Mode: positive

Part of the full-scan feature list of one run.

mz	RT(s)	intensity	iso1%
116.080	123	8.2e0	-
111.966	124	3.0e0	-
100.509	124	7.1e0	-
137.964	124	4.1e0	-
182.973	125	1.0e1	-
133.062	125	4.1e0	-
129.950	125	3.0e0	-
111.986	125	8.1e0	-
221.095	125	6.1e0	-
195.917	126	4.1e0	-
114.969	126	1.2e1	-
130.013	126	7.3e0	-
130.051	126	5.6e0	-
143.127	126	4.1e0	-
102.092	127	3.0e0	-
169.977	127	5.1e0	-
246.953	127	2.0e0	-
202.952	128	8.0e0	-
153.023	128	6.5e0	-
127.041	128	2.0e0	-
114.074	128	7.7e0	-
112.057	129	2.0e0	-
186.955	129	3.2e1	-
159.962	129	1.2e1	-
139.964	129	6.6e0	-
166.093	129	3.0e0	-
473.219	129	2.0e0	-
478.112	130	1.2e1	-
158.003	130	1.5e1	-
111.022	131	1.7e1	-
156.974	131	9.1e0	-
188.967	131	3.0e0	-
101.509	131	2.0e0	-
131.964	131	5.1e0	-
100.014	131	3.0e0	-
236.952	131	3.0e0	-
115.969	132	1.3e1	-
259.072	132	1.0e1	-
132.094	132	5.0e0	-
241.899	134	1.1e1	-
186.959	134	3.5e1	-
117.934	134	1.1e1	-
476.240	135	6.1e0	-
514.146	135	2.0e0	-
333.165	136	4.1e0	-
163.054	136	4.1e0	-
131.965	137	6.1e0	-
111.519	137	3.0e0	-
114.970	137	1.3e1	-
156.969	137	1.1e1	-
403.270	137	2.0e0	-
129.961	138	5.1e0	-
141.058	139	9.7e0	-
102.127	139	2.6e0	-
158.001	140	1.4e1	-
334.168	141	4.1e0	-
101.965	141	4.1e0	-
175.061	141	2.0e0	-
112.017	143	1.0e1	-
155.974	143	3.0e0	-
555.221	144	5.1e0	-
102.016	144	5.1e0	-
126.958	144	4.1e0	-
159.969	145	9.1e0	-
100.513	145	9.1e0	-
112.014	145	7.1e0	-
115.964	146	1.3e1	-
110.022	146	1.2e1	-
289.066	146	3.2e0	-
178.997	146	3.0e0	-
187.062	147	2.1e1	-
157.999	148	1.9e1	-
100.507	148	9.9e0	-
149.954	148	6.1e0	-
128.952	149	3.8e1	-
114.975	149	1.7e1	-
117.939	149	1.3e1	-
126.960	149	7.1e0	-
129.965	149	3.0e0	-
417.174	149	2.0e0	-
111.519	149	3.0e0	-
111.021	150	2.4e1	-
176.974	150	3.0e0	-
189.958	151	2.8e1	-
348.067	151	2.0e0	-
130.011	151	6.1e0	-
427.993	151	2.0e0	-
111.981	152	8.9e0	-
156.969	152	6.1e0	-
131.054	153	3.5e1	-
226.146	153	2.0e0	-
149.057	153	1.5e1	-
301.149	153	2.0e0	-
173.142	154	3.0e0	-
115.967	155	1.1e1	-
137.062	155	3.3e1	-
169.978	156	1.0e1	-
419.205	156	2.0e0	-
145.934	157	2.0e1	-
148.055	157	2.0e0	-
149.957	158	5.3e0	-
100.508	158	1.5e1	-
308.086	158	1.1e1	-
131.974	158	4.1e0	-
111.985	159	1.0e1	-
116.976	159	4.1e0	-
114.972	159	1.6e1	-
157.136	159	7.1e0	-
258.887	159	5.1e0	-
139.963	159	5.1e0	-
277.011	160	2.0e0	-
503.177	160	2.0e0	-
195.126	160	1.7e1	-
182.985	160	8.5e0	-
159.972	161	1.0e1	-
322.082	161	4.1e0	-
158.008	162	1.7e1	-
307.080	162	4.1e0	-
111.021	162	2.6e1	-
422.172	163	1.3e1	-
116.070	163	3.0e0	-
117.938	164	1.0e1	-
111.985	164	1.1e1	-
102.015	164	7.1e0	-
100.014	165	2.0e0	-
308.097	166	3.0e1	-
254.086	167	1.1e1	-
169.981	167	1.1e1	-
156.970	167	9.1e0	-
422.154	167	7.1e0	-
112.960	167	1.4e1	-
149.037	167	6.1e0	-
126.954	167	4.1e0	-
111.515	167	2.0e0	-
120.080	168	4.1e0	-
102.021	169	6.4e0	-
155.003	169	8.3e0	-
346.211	170	1.0e1	-
137.986	170	2.0e0	-
112.965	171	1.2e1	-
259.042	171	2.7e1	-
171.993	171	1.0e1	-
187.024	171	4.1e0	-
112.016	173	1.6e1	-
159.961	173	1.2e1	-
115.969	173	1.4e1	-
110.021	173	1.0e1	-
111.519	173	4.1e0	-
100.512	174	9.1e0	-
157.081	174	8.1e0	-
169.981	174	1.1e1	-
102.092	174	6.1e0	-
171.999	175	9.6e0	-
184.985	175	9.3e0	-
115.075	175	2.0e0	-
135.103	176	2.0e1	-
102.013	176	7.1e0	-
286.014	176	3.0e0	-
149.029	176	5.1e0	-
156.964	177	1.3e1	-
143.958	178	1.1e1	-
157.088	179	7.6e0	-
158.006	179	2.2e1	-
113.017	179	2.0e0	-
258.892	180	7.1e0	-
154.994	180	6.1e0	-
149.970	180	3.0e0	-
139.989	180	9.1e0	-
241.892	181	1.2e1	-
131.966	181	4.1e0	-
261.133	181	5.1e0	-
145.936	182	1.7e1	-
111.985	182	1.5e1	-
157.042	182	2.0e0	-
115.965	184	1.2e1	-
221.066	184	3.0e0	-
130.013	184	7.1e0	-
231.171	185	3.1e1	-
154.964	185	7.9e0	-
102.017	187	6.1e0	-
145.935	187	2.1e1	-
112.961	188	1.1e1	-
135.099	188	6.1e0	-
100.510	189	1.0e1	-
131.973	189	4.1e0	-
440.163	189	2.0e0	-
154.991	190	1.1e1	-
112.016	191	1.5e1	-
117.934	191	9.1e0	-
111.020	191	3.0e1	-
100.009	191	5.1e0	-
206.104	192	2.8e1	-
159.090	192	1.0e1	-
401.215	192	3.0e0	-
353.088	193	2.3e1	-
114.973	193	1.5e1	-
139.036	193	6.1e0	-
102.036	193	3.0e0	-
102.090	194	3.0e0	-
102.126	194	2.0e0	-
120.090	194	3.0e0	-
110.020	196	1.3e1	-
236.935	196	8.1e0	-
102.036	196	3.0e0	-
171.995	197	8.0e0	-
139.016	197	3.0e0	-
117.938	197	1.4e1	-
115.969	197	1.3e1	-
494.170	197	1.0e1	-
145.933	198	1.4e1	-
187.960	198	6.1e0	-
303.882	198	7.1e0	-
111.990	199	1.4e1	-
169.986	199	1.0e1	-
126.960	199	6.2e0	-
112.958	200	1.4e1	-
305.156	200	1.0e1	-
261.145	200	2.9e1	-
158.008	200	1.8e1	-
625.122	200	4.1e0	-
186.955	201	3.3e1	-
111.981	201	1.6e1	-
100.508	201	1.3e1	-
159.964	201	1.2e1	-
140.960	202	3.0e0	-
130.007	203	7.1e0	-
599.171	203	2.6e1	-
112.518	205	6.1e0	-
184.992	205	5.2e0	-
596.168	205	4.1e0	-
201.948	205	2.0e0	-
503.198	206	6.7e0	-
140.986	206	3.8e0	-
112.016	207	1.9e1	-
158.009	207	1.9e1	-
417.178	207	2.0e0	-
787.237	208	2.9e1	-
102.014	208	6.1e0	-
165.073	208	2.0e0	-
114.972	209	1.4e1	-
149.948	209	7.1e0	-
139.022	209	5.1e0	-
110.019	210	1.3e1	-
612.160	210	1.1e1	-
146.972	211	2.0e0	-
117.940	211	1.1e1	-
187.953	212	4.1e0	-
156.967	212	1.1e1	-
171.151	212	7.1e0	-
176.969	212	4.1e0	-
171.993	213	1.1e1	-
127.970	213	4.1e0	-
111.985	213	1.4e1	-
275.887	213	6.1e0	-
436.186	214	3.0e1	-
115.964	215	1.1e1	-
236.934	215	8.1e0	-
111.518	215	4.1e0	-
634.063	216	3.8e1	-
158.004	216	2.1e1	-
708.028	216	4.1e0	-
259.111	216	3.0e0	-
339.046	216	1.8e1	-
461.105	216	6.8e0	-
117.938	218	8.1e0	-
114.971	218	1.9e1	-
757.223	219	6.1e0	-
139.983	219	1.0e1	-
126.959	220	1.0e1	-
129.953	220	5.1e0	-
149.032	220	4.1e0	-
449.122	220	3.2e1	-
467.123	220	2.8e1	-
156.967	220	1.5e1	-
115.967	220	1.4e1	-
441.131	220	2.0e0	-
293.124	221	2.0e1	-
137.986	221	4.1e0	-
101.511	221	3.0e0	-
178.127	221	3.0e0	-
117.942	221	8.6e0	-
112.522	221	5.1e0	-
145.933	222	1.3e1	-
241.890	222	6.1e0	-
743.201	222	3.5e1	34
401.159	222	3.3e1	-
111.522	222	5.1e0	-
237.120	222	4.2e0	-
526.771	222	2.0e0	-
437.208	223	2.3e1	-
159.969	223	1.2e1	-
209.069	223	3.0e0	-
112.963	224	1.2e1	-
131.972	224	4.1e0	-
114.970	225	1.4e1	-
110.018	225	1.3e1	-
195.067	225	6.1e0	-
409.200	226	1.6e1	-
112.020	226	1.1e1	-
265.153	227	3.7e1	-
596.163	227	3.2e1	-
1795.341	227	3.1e1	-
610.602	227	1.7e1	-
318.541	227	8.6e0	-
1796.371	228	3.4e1	-
634.574	228	1.9e1	-
607.105	228	1.9e1	-
589.209	228	5.1e0	-
147.934	228	3.0e0	-
544.037	228	8.1e0	-
338.549	229	3.8e1	-
318.035	229	2.1e1	-
177.057	229	1.7e1	-
145.933	230	1.3e1	-
112.016	230	1.2e1	-
117.935	230	6.1e0	-
605.102	231	1.2e1	-
172.000	231	1.0e1	-
600.106	232	2.8e1	-
169.979	233	1.4e1	-
594.118	233	3.0e0	-
620.079	233	1.2e1	-
171.991	234	1.0e1	-
411.198	235	1.1e1	-
191.136	235	4.1e0	-
149.028	236	4.1e0	-
115.965	237	9.5e0	-
130.013	237	9.1e0	-
186.962	238	3.8e1	-
117.959	238	8.0e0	-
114.968	239	7.0e0	-
158.008	239	1.6e1	-
110.020	240	1.4e1	-
145.934	240	1.3e1	-
154.994	240	8.1e0	-
141.963	240	3.7e1	-
112.019	241	1.3e1	-
130.007	241	6.1e0	-
209.156	242	2.9e1	-
111.520	242	7.1e0	-
659.092	244	3.1e1	-
927.127	244	9.1e0	-
958.148	245	3.7e1	84
186.956	245	3.1e1	-
478.556	246	1.6e1	-
102.027	246	5.1e0	-
112.015	247	1.6e1	-
744.083	247	4.1e0	-
112.020	247	1.8e1	-
112.957	248	9.1e0	-
581.152	248	1.7e1	-
114.972	248	8.4e0	-
610.247	249	2.2e1	-
154.992	249	9.1e0	-
111.522	249	7.1e0	-
184.973	249	6.2e0	-
788.089	249	5.1e0	-
548.142	250	3.4e1	-
594.112	250	1.2e1	-
143.958	250	1.0e1	-
665.090	250	2.8e1	-
310.040	250	1.3e1	-
100.509	250	1.3e1	-
102.014	250	8.1e0	-
332.550	250	8.1e0	-
593.126	251	2.4e1	-
130.011	251	6.1e0	-
708.043	251	5.7e0	-
208.940	252	7.1e0	-
177.060	253	9.1e0	-
145.939	254	1.8e1	-
110.019	254	1.4e1	-
156.967	254	1.2e1	-
110.023	254	1.1e1	-
159.969	255	1.6e1	-
117.929	255	5.1e0	-
237.190	255	4.0e1	-
610.272	255	2.3e1	-
115.968	255	1.4e1	-
139.986	256	8.1e0	-
529.053	257	2.2e1	-
567.536	257	1.0e1	-
646.088	258	1.5e1	-
593.147	259	2.1e1	-
130.009	259	1.0e1	-
126.967	259	7.5e0	-
140.994	260	5.1e0	-
482.227	260	1.5e1	-
612.174	260	1.5e1	-
165.986	260	4.1e0	-
149.957	262	6.1e0	-
810.124	263	3.3e1	-
179.070	263	3.0e1	-
566.170	263	2.5e1	-
158.004	263	1.9e1	-
112.016	263	1.7e1	-
112.960	263	1.2e1	-
567.139	263	8.1e0	-
111.989	264	2.0e1	-
665.080	264	1.4e1	-
